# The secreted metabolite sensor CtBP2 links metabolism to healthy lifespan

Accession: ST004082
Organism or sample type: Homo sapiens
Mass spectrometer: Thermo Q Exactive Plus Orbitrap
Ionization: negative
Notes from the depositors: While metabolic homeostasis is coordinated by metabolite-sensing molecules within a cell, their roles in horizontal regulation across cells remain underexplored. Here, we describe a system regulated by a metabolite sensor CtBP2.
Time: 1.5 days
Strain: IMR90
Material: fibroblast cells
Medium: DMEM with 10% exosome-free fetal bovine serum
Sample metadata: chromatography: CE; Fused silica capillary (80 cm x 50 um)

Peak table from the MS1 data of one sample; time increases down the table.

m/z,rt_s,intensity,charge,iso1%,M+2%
597.028,310,2.3e4,1,14,18
542.952,310,1.9e4,-,-,-
113.036,310,1.7e4,-,-,-
695.005,310,1.5e4,-,-,-
499.051,310,1.4e4,-,-,-
251.018,310,1.4e4,-,-,-
75.562,310,1.4e4,-,-,-
250.025,310,8.1e3,-,-,-
374.036,310,7.8e3,-,-,-
271.004,310,7.4e3,-,-,-
722.042,310,6.9e3,-,-,-
286.978,310,6.6e3,-,-,-
348.994,310,5.6e3,-,-,-
820.019,310,5.2e3,-,-,-
256.061,311,1.1e4,1,9,-
124.005,311,7.7e3,-,-,-
229.023,312,7.8e4,1,5,-
114.020,312,1.1e4,-,-,-
263.099,312,5.8e3,-,-,-
221.060,312,3.4e4,-,-,-
377.025,313,5.8e4,1,7,-
76.970,313,1.4e4,-,-,-
73.029,313,1.3e4,-,-,-
363.151,313,8.9e3,1,10,-
94.981,314,4.1e4,-,-,-
221.060,315,1.1e5,-,-,-
96.960,315,1.9e4,-,-,-
75.562,316,1.5e4,-,-,-
108.996,316,3.3e4,-,-,-
76.970,316,1.5e4,-,-,-
166.051,318,6.8e3,-,-,-
277.033,318,6.5e3,-,-,-
239.077,319,5.3e3,-,-,-
221.060,319,2.3e5,-,-,-
174.947,319,3.8e4,-,-,-
164.039,319,1.6e4,-,-,-
98.974,319,7.5e3,-,-,-
991.292,320,8.8e3,-,-,-
176.936,320,3.2e4,-,-,-
991.693,320,1.1e4,-,-,-
